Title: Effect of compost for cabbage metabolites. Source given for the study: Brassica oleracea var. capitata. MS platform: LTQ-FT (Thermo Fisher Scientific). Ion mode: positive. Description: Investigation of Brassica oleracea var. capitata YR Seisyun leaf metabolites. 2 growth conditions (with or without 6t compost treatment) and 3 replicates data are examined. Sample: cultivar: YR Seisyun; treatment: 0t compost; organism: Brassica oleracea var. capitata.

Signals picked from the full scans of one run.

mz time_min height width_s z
607.263 11.70 9.1e3 13 -
611.276 11.70 8.6e3 17 -
405.196 11.76 9.1e3 46 -
1232.789 11.79 1.7e4 20 -
338.253 11.79 1.1e4 16 -
379.038 11.82 4.0e4 72 -
469.353 11.82 3.1e4 19 -
753.065 11.82 1.5e4 23 -
249.206 11.82 1.4e4 15 -
1139.649 11.82 1.3e4 23 1
236.184 11.91 2.8e4 28 -
541.281 11.91 1.4e4 35 -
610.295 11.91 8.5e3 16 -
205.082 11.94 9.5e3 8 -
469.353 11.97 3.4e4 10 -
612.207 11.97 2.9e4 13 -
551.350 11.97 2.6e4 8 -
235.182 11.97 1.7e4 15 -
381.035 12.04 2.3e4 21 -
810.435 12.04 1.4e4 12 -
1101.618 12.04 1.3e4 26 -
1232.789 12.07 4.4e4 15 1
380.299 12.07 3.8e4 10 -
132.101 12.07 2.6e4 15 -
188.020 12.07 1.5e4 22 -
1495.768 12.11 4.5e4 15 -
223.517 12.11 3.3e4 16 -
132.101 12.11 2.3e4 12 -
377.038 12.11 2.0e4 18 -
380.022 12.14 1.5e4 116 -
319.149 12.16 3.9e4 13 -
379.038 12.22 4.0e4 24 -
182.079 12.22 1.4e4 7 -
319.150 12.25 2.1e4 8 -
149.074 12.25 1.6e4 8 -
1124.681 12.27 1.3e4 13 -
266.232 12.30 2.9e4 8 -
664.229 12.30 2.4e4 12 -
205.082 12.30 1.6e4 10 -
469.353 12.41 3.9e4 15 -
753.066 12.41 1.6e4 38 -
377.033 12.41 9.2e3 13 -
666.244 12.44 4.9e4 7 -
649.218 12.44 4.5e4 7 -
780.313 12.44 3.7e4 7 -
610.210 12.44 2.1e4 37 -
610.273 12.44 2.1e4 86 -
308.000 12.44 1.0e4 12 -
391.283 12.44 1.0e4 23 -
236.184 12.47 3.4e4 25 -
382.029 12.47 1.2e4 25 -
174.131 12.50 3.2e4 10 -
164.072 12.50 1.8e4 12 -
223.518 12.50 1.5e4 10 -
173.130 12.50 8.4e3 17 -
173.126 12.53 4.9e4 11 -
173.127 12.53 3.8e4 11 -
811.919 12.53 2.9e4 276 -
1232.789 12.53 2.8e4 11 -
338.253 12.53 1.1e4 10 -
173.129 12.57 2.5e4 15 -
755.061 12.57 1.1e4 11 -
612.207 12.60 3.4e4 25 -
818.913 12.60 1.5e4 60 -
324.206 12.60 9.5e3 19 -
274.006 12.63 1.1e4 7 -
188.019 12.66 1.2e4 98 -
664.229 12.69 2.3e4 8 -
382.029 12.81 1.2e4 17 -
206.102 12.84 2.1e4 8 -
323.067 12.84 2.0e4 8 -
323.062 12.84 1.4e4 5 -
274.006 12.84 1.1e4 16 -
308.269 12.84 8.8e3 24 -
812.419 12.84 8.6e3 26 -
249.206 12.87 1.7e4 18 -
206.102 12.89 3.8e4 7 -
342.140 12.89 2.1e4 9 -
236.184 12.92 3.6e4 32 -
294.264 12.92 1.1e4 33 -
188.020 12.92 8.0e3 19 -
796.272 12.95 8.6e3 16 -
798.287 12.98 3.4e4 9 -
781.260 12.98 3.1e4 9 -
540.605 12.98 1.1e4 20 -
224.185 12.98 1.1e4 14 -
274.006 12.98 1.0e4 18 -
195.087 13.03 1.1e4 16 -
469.339 13.07 1.0e4 34 -
188.016 13.10 1.1e4 56 -
610.295 13.10 7.9e3 16 -
381.035 13.13 1.8e4 54 -
324.206 13.13 9.4e3 24 -
540.946 13.17 3.6e4 125 -
382.029 13.17 1.1e4 40 -
391.283 13.17 1.1e4 9 -
610.274 13.20 1.6e4 133 -
308.000 13.20 1.1e4 50 -
195.087 13.25 1.3e4 11 -
198.185 13.25 9.6e3 25 -
224.185 13.31 1.4e4 19 -
173.128 13.31 8.1e3 24 -
236.184 13.34 3.8e4 29 -
381.035 13.34 1.4e4 8 -
294.264 13.38 8.6e3 22 -
274.006 13.41 1.3e4 29 -
1121.733 13.46 8.7e3 16 -
810.436 13.49 1.5e4 91 -
198.185 13.49 1.1e4 11 -
224.185 13.52 1.5e4 23 -
551.852 13.52 1.5e4 63 -
308.269 13.52 1.1e4 34 -
506.186 13.56 1.9e4 8 -
489.160 13.56 1.5e4 11 -
304.641 13.56 1.4e4 143 -
495.113 13.56 9.3e3 13 -
309.997 13.56 8.9e3 95 -
493.117 13.59 8.5e3 46 -
324.206 13.59 7.9e3 23 -
541.281 13.62 2.0e4 13 -
249.206 13.62 1.7e4 44 -
381.035 13.67 1.5e4 25 -
198.185 13.67 1.1e4 33 -
360.132 13.70 2.9e4 9 -
325.137 13.73 4.2e4 8 1
818.412 13.73 1.7e4 42 -
189.018 13.73 8.7e3 20 -
613.211 13.77 1.2e4 52 -
294.264 13.77 1.1e4 25 -
495.114 13.77 8.2e3 29 -
224.185 13.80 1.4e4 12 -
382.029 13.80 1.3e4 24 -
320.134 13.80 9.7e3 11 -
1125.684 13.80 8.8e3 34 -
304.636 13.80 7.9e3 61 -
551.351 13.83 2.2e4 51 -
328.088 13.83 1.9e4 11 -
1119.651 13.83 9.1e3 61 -
328.160 13.86 2.3e4 9 -
541.280 13.91 1.6e4 21 -
195.087 13.97 9.7e3 40 -
235.183 14.01 2.5e4 8 -
308.269 14.04 9.4e3 42 -
381.035 14.07 2.1e4 29 -
224.185 14.07 1.4e4 16 -
1140.654 14.07 9.2e3 35 -
274.006 14.07 9.2e3 55 -
267.097 14.10 1.1e4 11 -
382.029 14.15 1.6e4 14 -
408.044 14.15 1.4e4 16 -
198.185 14.15 1.2e4 10 -
425.071 14.18 1.9e4 11 -
328.081 14.18 1.4e4 12 -
489.160 14.21 3.3e4 10 -
502.990 14.21 1.7e4 7 -
310.075 14.21 1.1e4 14 -
1014.432 14.21 1.1e4 7 -
442.085 14.21 7.8e3 8 -
1146.753 14.24 2.6e4 119 1
337.160 14.24 2.1e4 8 -
320.134 14.28 2.3e4 16 -
224.185 14.31 1.4e4 9 -
469.353 14.39 3.9e4 21 1
337.160 14.39 3.8e4 13 1
365.191 14.39 1.5e4 13 -
641.270 14.39 1.2e4 73 -
266.232 14.42 4.0e4 126 -
382.029 14.42 1.8e4 11 -
198.185 14.42 9.8e3 18 -
378.039 14.46 3.3e4 147 -
541.281 14.46 1.2e4 11 -
489.160 14.49 1.4e4 8 -
308.000 14.49 1.2e4 43 -
191.121 14.49 1.2e4 11 -
195.087 14.49 1.2e4 37 -
309.997 14.49 8.9e3 20 -
379.038 14.52 4.8e4 136 1
483.092 14.52 1.2e4 11 -
499.116 14.52 1.2e4 10 -
224.186 14.52 1.1e4 11 -
163.090 14.55 1.1e4 10 -
311.141 14.58 4.6e4 8 -
810.398 14.63 4.9e4 23 -
379.029 14.63 1.3e4 18 -
1266.772 14.66 3.9e4 12 -
630.117 14.66 1.9e4 9 -
1139.647 14.66 1.5e4 12 -
189.015 14.66 1.1e4 159 -
189.017 14.66 9.4e3 24 -
684.249 14.69 1.9e4 10 -
188.019 14.69 1.5e4 60 -
198.185 14.69 1.1e4 19 -
207.114 14.73 3.2e4 11 -
381.035 14.73 2.1e4 34 -
625.275 14.73 1.7e4 44 -
236.184 14.79 4.3e4 70 -
249.206 14.79 1.6e4 51 -
386.108 14.79 1.4e4 5 -
471.100 14.81 3.3e4 17 -
471.089 14.81 3.2e4 8 -
